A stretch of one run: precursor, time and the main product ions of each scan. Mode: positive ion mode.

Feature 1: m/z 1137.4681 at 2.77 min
msms <- data.frame(mz = c(129.102, 131.082, 159.077, 171.077, 247.177, 272.089, 306.143, 318.192, 334.210, 465.232, 475.224, 535.195, 549.241, 560.264, 577.272, 591.286, 605.297, 621.283, 622.292, 623.300, 892.662, 1119.473, 1137.478),
  intensity = c(2.8, 3.6, 4.6, 2.1, 5.2, 3.1, 2.3, 2.3, 6.6, 9.1, 2.6, 3.1, 10.8, 2.5, 3.1, 8.6, 2.9, 9.3, 69.0, 68.7, 2.4, 5.9, 100.0))

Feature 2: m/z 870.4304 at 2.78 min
msms <- data.frame(mz = c(115.086, 127.085, 171.076, 212.139, 241.081, 255.144, 271.140, 298.103, 312.166, 382.208, 411.189, 425.214, 442.240, 852.420, 870.427),
  intensity = c(3.3, 3.8, 7.7, 5.7, 4.6, 9.6, 3.3, 11.8, 3.2, 3.7, 3.1, 31.5, 5.8, 100.0, 46.9))

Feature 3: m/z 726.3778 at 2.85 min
msms <- data.frame(mz = c(86.062, 127.089, 141.105, 143.085, 155.085, 169.101, 171.080, 226.124, 268.136, 269.168, 297.163, 299.142, 311.179, 339.175, 354.186, 368.202, 386.214, 396.198, 439.242, 443.236, 467.237, 556.137, 556.182, 556.287),
  intensity = c(8.0, 3.5, 6.3, 4.2, 3.3, 7.0, 19.6, 10.5, 8.6, 3.3, 9.6, 3.2, 11.0, 20.1, 3.8, 4.1, 19.8, 15.0, 8.2, 3.5, 17.9, 3.2, 5.2, 100.0))

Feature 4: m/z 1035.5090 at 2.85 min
msms <- data.frame(mz = c(127.086, 143.117, 155.081, 171.076, 172.107, 187.107, 211.107, 224.103, 228.134, 244.128, 268.129, 281.124, 299.135, 325.150, 357.176, 383.192, 394.171, 422.204, 438.202, 454.229, 511.249, 535.252, 564.275, 582.289, 624.297, 679.334, 721.350, 778.370, 849.412, 865.401, 1017.492, 1035.507),
  intensity = c(10.5, 3.1, 6.9, 6.3, 2.6, 12.1, 3.7, 2.6, 2.9, 3.4, 11.2, 2.9, 3.2, 5.8, 17.2, 2.5, 2.3, 2.3, 2.6, 73.7, 5.7, 3.6, 4.1, 3.9, 14.2, 5.6, 50.3, 14.5, 4.7, 6.6, 4.2, 100.0))

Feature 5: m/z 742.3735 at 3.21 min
msms <- data.frame(mz = c(84.082, 86.061, 86.098, 115.088, 127.088, 129.104, 143.084, 155.084, 159.079, 169.136, 171.079, 187.075, 187.111, 189.090, 195.117, 197.132, 213.127, 226.159, 241.122, 254.155, 286.144, 311.178, 339.245, 357.183, 367.241, 369.184, 386.211, 411.232, 426.208, 443.234, 525.313, 535.300, 553.308, 556.320, 610.331, 725.359),
  intensity = c(22.6, 26.0, 41.0, 18.8, 64.7, 12.0, 10.0, 53.9, 10.4, 100.0, 21.3, 12.5, 12.0, 9.1, 11.6, 37.0, 21.7, 16.5, 10.5, 48.4, 8.3, 21.1, 15.2, 14.4, 8.2, 23.6, 88.3, 13.2, 18.4, 66.4, 11.7, 9.4, 41.1, 31.6, 15.2, 8.6))

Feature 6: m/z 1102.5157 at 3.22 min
msms <- data.frame(mz = c(127.087, 143.082, 155.083, 171.078, 231.115, 242.116, 245.115, 268.133, 285.160, 311.175, 325.154, 331.165, 339.170, 396.193, 415.189, 422.209, 440.218, 467.230, 478.236, 479.229, 497.241, 519.260, 547.258, 568.279, 607.293, 616.315, 625.300, 644.311, 744.370, 754.359, 772.370, 877.415, 974.467, 1013.482, 1084.495, 1102.526),
  intensity = c(7.6, 4.2, 6.1, 13.5, 4.4, 13.0, 4.1, 8.7, 5.1, 5.7, 5.3, 19.9, 14.9, 5.3, 11.0, 6.7, 5.5, 6.0, 4.4, 4.0, 4.7, 5.1, 4.7, 5.6, 3.9, 9.3, 4.8, 9.1, 4.2, 21.5, 50.0, 5.9, 39.5, 7.2, 4.1, 100.0))

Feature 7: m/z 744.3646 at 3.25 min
msms <- data.frame(mz = c(84.045, 84.082, 86.055, 86.061, 86.098, 110.073, 115.088, 116.072, 120.082, 122.072, 127.088, 129.104, 143.084, 143.119, 155.084, 171.079, 183.152, 187.111, 189.089, 199.110, 213.127, 214.131, 226.122, 227.105, 242.118, 244.133, 268.136, 270.116, 270.148, 286.145, 331.166, 344.188, 374.186, 401.244, 641.346, 661.339),
  intensity = c(19.5, 41.4, 13.1, 76.4, 64.3, 18.5, 31.8, 14.2, 18.3, 14.9, 100.0, 33.3, 37.4, 11.0, 54.7, 65.5, 13.5, 25.6, 17.6, 10.3, 38.5, 10.2, 12.1, 12.8, 16.5, 12.8, 15.9, 10.5, 14.0, 10.5, 20.1, 21.7, 11.2, 13.3, 18.7, 12.3))

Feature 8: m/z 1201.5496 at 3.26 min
msms <- data.frame(mz = c(143.081, 171.076, 242.113, 268.129, 297.156, 311.172, 325.150, 331.161, 339.166, 422.204, 438.198, 440.214, 477.210, 478.229, 495.220, 497.235, 538.262, 547.252, 548.246, 566.257, 616.310, 636.298, 644.303, 649.294, 667.304, 706.315, 724.325, 825.389, 843.397, 853.382, 871.393, 877.404, 974.457, 1112.498, 1183.539, 1201.550),
  intensity = c(7.3, 15.6, 17.0, 12.9, 5.6, 5.6, 19.7, 35.2, 12.9, 8.3, 7.0, 5.5, 8.4, 8.1, 20.6, 6.5, 5.9, 6.9, 10.8, 28.4, 13.0, 9.5, 9.0, 10.9, 20.9, 22.5, 19.7, 6.9, 17.2, 40.9, 100.0, 7.8, 22.7, 13.9, 8.0, 41.6))

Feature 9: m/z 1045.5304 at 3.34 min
msms <- data.frame(mz = c(125.108, 127.087, 153.103, 155.083, 171.078, 181.099, 183.151, 211.109, 238.121, 268.132, 286.179, 307.180, 325.154, 353.221, 381.218, 392.199, 418.213, 436.221, 447.240, 449.219, 450.277, 456.250, 475.235, 478.272, 493.245, 535.293, 553.304, 572.289, 590.296, 610.326, 703.352, 760.368, 808.428, 970.506, 1027.517, 1045.537),
  intensity = c(4.9, 11.2, 4.1, 7.3, 8.0, 8.1, 8.1, 5.3, 20.4, 10.8, 11.4, 3.9, 4.0, 9.0, 5.4, 5.4, 24.8, 3.5, 6.4, 5.5, 7.2, 13.4, 28.4, 7.1, 11.1, 5.3, 92.2, 11.5, 3.9, 19.0, 4.5, 14.9, 6.0, 12.0, 3.6, 100.0))

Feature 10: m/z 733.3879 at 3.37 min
msms <- data.frame(mz = c(84.082, 86.061, 86.098, 98.098, 114.057, 127.089, 139.089, 155.084, 167.084, 167.157, 171.079, 183.079, 183.116, 183.152, 187.111, 195.152, 211.111, 223.148, 244.133, 251.144, 268.134, 280.133, 280.171, 337.157, 349.230, 357.184, 369.184, 377.226, 444.270, 454.239, 490.276, 519.302, 523.262, 529.288, 547.298, 715.389),
  intensity = c(48.2, 10.3, 6.8, 27.6, 4.1, 9.7, 21.8, 8.3, 6.1, 81.8, 8.6, 7.2, 4.1, 4.7, 38.3, 37.7, 10.8, 22.9, 10.5, 8.2, 18.1, 11.1, 62.9, 11.3, 9.7, 40.3, 12.4, 12.7, 5.5, 100.0, 14.1, 6.0, 16.0, 3.7, 30.3, 3.6))

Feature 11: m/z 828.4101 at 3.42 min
msms <- data.frame(mz = c(127.086, 155.081, 171.076, 187.071, 229.155, 286.140, 286.177, 353.218, 399.224, 600.262, 828.408),
  intensity = c(4.6, 3.1, 8.7, 3.1, 62.1, 3.7, 12.0, 4.2, 100.0, 3.4, 12.5))

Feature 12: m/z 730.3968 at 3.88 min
msms <- data.frame(mz = c(84.082, 86.061, 86.098, 116.072, 122.073, 127.089, 143.084, 143.120, 155.084, 155.120, 171.080, 183.115, 183.153, 185.168, 187.111, 189.127, 201.127, 213.126, 213.164, 215.107, 298.146, 312.234, 328.193, 330.136, 344.152, 353.226, 355.167, 415.229, 427.264, 443.223, 496.770, 525.282, 542.293, 556.307, 612.327, 655.380),
  intensity = c(14.6, 23.5, 100.0, 9.7, 7.5, 14.6, 10.2, 10.9, 11.1, 12.5, 24.9, 6.7, 15.4, 98.8, 6.8, 7.2, 13.7, 7.8, 59.8, 8.4, 21.1, 8.9, 7.3, 52.6, 14.7, 8.5, 13.7, 12.2, 8.0, 29.2, 7.7, 13.8, 33.2, 11.4, 9.6, 10.8))

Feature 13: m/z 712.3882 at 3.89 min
msms <- data.frame(mz = c(86.098, 116.072, 159.079, 183.152, 187.074, 199.111, 211.148, 215.143, 217.097, 217.122, 228.175, 241.123, 268.171, 284.130, 286.145, 294.187, 312.135, 312.154, 312.198, 355.204, 359.199, 383.200, 387.196, 397.217, 409.253, 427.264, 468.290, 496.286, 498.265, 526.333, 569.341, 579.325, 597.336),
  intensity = c(5.9, 17.2, 10.3, 76.6, 7.3, 6.6, 48.1, 13.9, 3.9, 67.8, 3.3, 5.6, 8.5, 4.9, 5.4, 19.5, 3.0, 4.9, 100.0, 4.3, 3.2, 9.5, 5.3, 3.3, 12.8, 93.6, 3.3, 12.0, 7.9, 3.4, 4.5, 6.8, 38.3))

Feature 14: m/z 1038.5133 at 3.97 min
msms <- data.frame(mz = c(105.102, 213.123, 220.097, 326.207, 369.213, 401.134, 487.218, 505.228, 534.291),
  intensity = c(22.4, 35.7, 17.5, 6.7, 9.1, 15.8, 8.3, 100.0, 8.2))

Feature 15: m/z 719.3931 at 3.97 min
msms <- data.frame(mz = c(84.045, 86.061, 86.098, 87.056, 130.088, 157.100, 159.079, 172.074, 175.111, 185.095, 187.147, 198.090, 203.106, 215.143, 216.102, 238.086, 242.118, 245.131, 255.113, 273.125, 341.188, 356.163, 368.201, 374.174, 422.176, 439.203, 440.186, 457.213, 458.197, 475.224, 543.287, 552.288, 553.273, 570.299, 571.283, 588.311),
  intensity = c(23.6, 23.5, 56.5, 21.8, 40.3, 32.6, 22.8, 28.5, 44.7, 30.9, 47.5, 29.5, 50.9, 34.0, 35.2, 24.0, 39.1, 22.4, 72.2, 100.0, 24.4, 40.3, 28.9, 76.1, 30.2, 39.7, 30.9, 65.7, 26.0, 66.1, 23.8, 52.0, 31.9, 96.1, 44.4, 78.6))

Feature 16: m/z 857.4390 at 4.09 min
msms <- data.frame(mz = c(220.097, 353.218, 401.134, 489.233),
  intensity = c(14.8, 14.3, 10.6, 100.0))

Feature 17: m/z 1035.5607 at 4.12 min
msms <- data.frame(mz = c(220.097, 353.218, 401.135, 489.234),
  intensity = c(14.6, 14.5, 10.9, 100.0))

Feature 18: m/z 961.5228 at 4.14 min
msms <- data.frame(mz = c(220.097, 353.218, 401.134, 409.292, 410.296, 427.303, 428.306, 489.233),
  intensity = c(14.9, 15.9, 11.3, 7.0, 5.4, 16.1, 14.6, 100.0))

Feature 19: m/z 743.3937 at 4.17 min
msms <- data.frame(mz = c(86.098, 141.104, 157.136, 169.100, 185.095, 196.064, 213.091, 215.143, 216.102, 224.107, 229.122, 246.149, 256.134, 266.119, 282.187, 284.091, 284.130, 330.172, 340.156, 347.199, 365.225, 369.220, 383.237, 397.216, 442.275, 460.286, 480.254, 498.265, 594.300, 612.311, 613.294, 725.396, 726.379),
  intensity = c(10.2, 9.6, 4.4, 14.7, 20.7, 3.9, 38.0, 3.2, 7.0, 3.2, 3.4, 6.1, 4.8, 17.8, 8.4, 5.4, 100.0, 5.0, 3.2, 8.1, 3.9, 9.7, 3.3, 37.2, 3.3, 5.5, 12.0, 28.2, 4.9, 5.8, 5.6, 3.7, 7.1))

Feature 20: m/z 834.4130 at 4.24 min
msms <- data.frame(mz = c(89.107, 171.076, 187.107, 220.096, 221.100, 353.218, 354.221, 401.135, 402.137, 489.233, 490.237),
  intensity = c(11.8, 3.3, 3.2, 19.4, 7.4, 14.7, 11.4, 9.5, 10.6, 63.7, 100.0))

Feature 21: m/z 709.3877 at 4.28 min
msms <- data.frame(mz = c(84.045, 84.082, 86.055, 86.061, 86.098, 89.060, 98.061, 102.056, 110.073, 113.107, 115.087, 116.072, 120.082, 122.073, 127.089, 129.094, 129.104, 143.083, 155.084, 171.080, 183.079, 183.151, 189.090, 213.126, 220.101, 244.131, 283.143, 295.145, 297.161, 353.223, 380.196, 408.196, 465.218, 491.402, 550.309, 578.302),
  intensity = c(12.6, 28.3, 10.2, 39.7, 40.4, 12.9, 9.7, 9.3, 14.6, 8.0, 7.6, 13.2, 14.0, 26.2, 29.5, 6.7, 11.4, 15.8, 28.9, 24.6, 65.5, 13.8, 19.0, 16.1, 7.0, 9.6, 7.8, 8.1, 51.8, 8.6, 14.0, 80.7, 100.0, 7.6, 20.8, 29.3))

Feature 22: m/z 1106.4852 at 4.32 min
msms <- data.frame(mz = c(217.134, 220.097, 353.218, 360.192, 401.135, 475.201, 489.233, 503.195),
  intensity = c(9.1, 14.7, 15.1, 3.0, 11.4, 3.1, 100.0, 5.0))

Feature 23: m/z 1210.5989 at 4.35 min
msms <- data.frame(mz = c(169.133, 173.092, 220.097, 286.176, 338.134, 353.218, 401.134, 409.208, 437.203, 482.297, 489.233, 550.285, 607.307),
  intensity = c(10.6, 3.3, 14.3, 4.0, 4.8, 13.5, 10.6, 6.2, 13.0, 3.3, 100.0, 12.1, 8.6))

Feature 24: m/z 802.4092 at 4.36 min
msms <- data.frame(mz = c(110.070, 169.133, 223.154, 251.149, 303.137, 304.140, 306.192, 334.187, 338.134, 366.212, 378.214, 409.209, 437.203, 447.269, 546.266, 562.334, 574.261, 659.351, 687.345, 802.408),
  intensity = c(100.0, 22.3, 16.2, 21.3, 6.2, 4.1, 8.6, 6.5, 12.1, 7.4, 4.1, 6.0, 3.6, 4.1, 47.6, 3.9, 95.2, 12.6, 60.4, 50.2))

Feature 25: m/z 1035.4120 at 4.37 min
msms <- data.frame(mz = c(105.102, 137.024, 217.203, 220.097, 221.101, 332.022, 353.218, 354.222, 397.086, 398.076, 401.135, 402.139, 415.096, 416.098, 443.091, 444.093, 489.233, 490.237, 511.164, 512.166, 529.173, 530.177, 547.184, 548.187),
  intensity = c(6.0, 3.0, 4.8, 22.8, 7.3, 3.7, 17.9, 9.0, 3.7, 3.8, 13.4, 7.5, 32.1, 25.0, 17.3, 13.4, 100.0, 84.7, 9.1, 6.9, 16.4, 15.1, 18.4, 20.0))

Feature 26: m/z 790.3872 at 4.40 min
msms <- data.frame(mz = c(89.107, 220.097, 353.218, 401.134, 489.233),
  intensity = c(9.9, 19.6, 19.1, 15.3, 100.0))

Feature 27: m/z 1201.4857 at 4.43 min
msms <- data.frame(mz = c(332.022, 340.150, 397.085, 411.188, 414.200, 415.096, 416.094, 443.091, 468.155, 495.169, 513.179, 514.181, 531.190, 574.250),
  intensity = c(4.2, 5.1, 21.3, 10.0, 3.0, 36.7, 3.2, 7.2, 3.1, 18.0, 100.0, 5.0, 17.9, 8.6))

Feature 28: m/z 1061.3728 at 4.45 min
msms <- data.frame(mz = c(314.996, 332.022, 397.085, 398.069, 415.096, 443.090, 468.158, 495.169, 513.179, 531.189, 955.256, 1043.357),
  intensity = c(5.7, 12.6, 19.5, 11.4, 100.0, 45.1, 4.9, 16.5, 86.3, 97.3, 5.9, 6.6))

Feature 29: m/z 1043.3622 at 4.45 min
msms <- data.frame(mz = c(314.996, 332.022, 397.085, 398.083, 415.096, 416.098, 443.091, 444.093, 468.156, 495.170, 496.171, 513.179, 514.182, 531.189, 532.192, 628.010, 647.014, 699.079, 710.173, 711.080, 712.076, 717.097, 729.099, 757.094, 800.174, 812.174, 827.182, 828.167, 840.171, 845.189, 868.157, 928.268, 938.253, 955.268, 956.262, 1035.512),
  intensity = c(4.8, 10.7, 23.3, 14.1, 68.8, 40.5, 29.5, 20.3, 4.6, 19.8, 26.6, 100.0, 94.4, 51.4, 49.2, 4.4, 5.4, 4.9, 4.6, 6.6, 10.9, 7.9, 5.3, 11.4, 6.0, 8.1, 5.0, 11.2, 9.7, 5.4, 13.2, 5.9, 7.6, 5.5, 61.8, 6.2))

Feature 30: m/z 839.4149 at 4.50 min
msms <- data.frame(mz = c(127.086, 155.081, 185.165, 197.128, 247.129, 256.129, 284.125, 300.156, 369.213, 397.209, 468.281, 480.208, 496.276, 593.292, 643.329),
  intensity = c(3.8, 21.3, 4.3, 3.2, 3.9, 12.4, 100.0, 5.2, 26.9, 53.1, 8.0, 5.7, 24.1, 4.9, 59.0))

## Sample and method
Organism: Burkholderia
Mass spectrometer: Orbitrap ID-X
Sample: extract: XAD resin; medium: M9; method: Orbitrap ID-X LC-MS/MS
Project: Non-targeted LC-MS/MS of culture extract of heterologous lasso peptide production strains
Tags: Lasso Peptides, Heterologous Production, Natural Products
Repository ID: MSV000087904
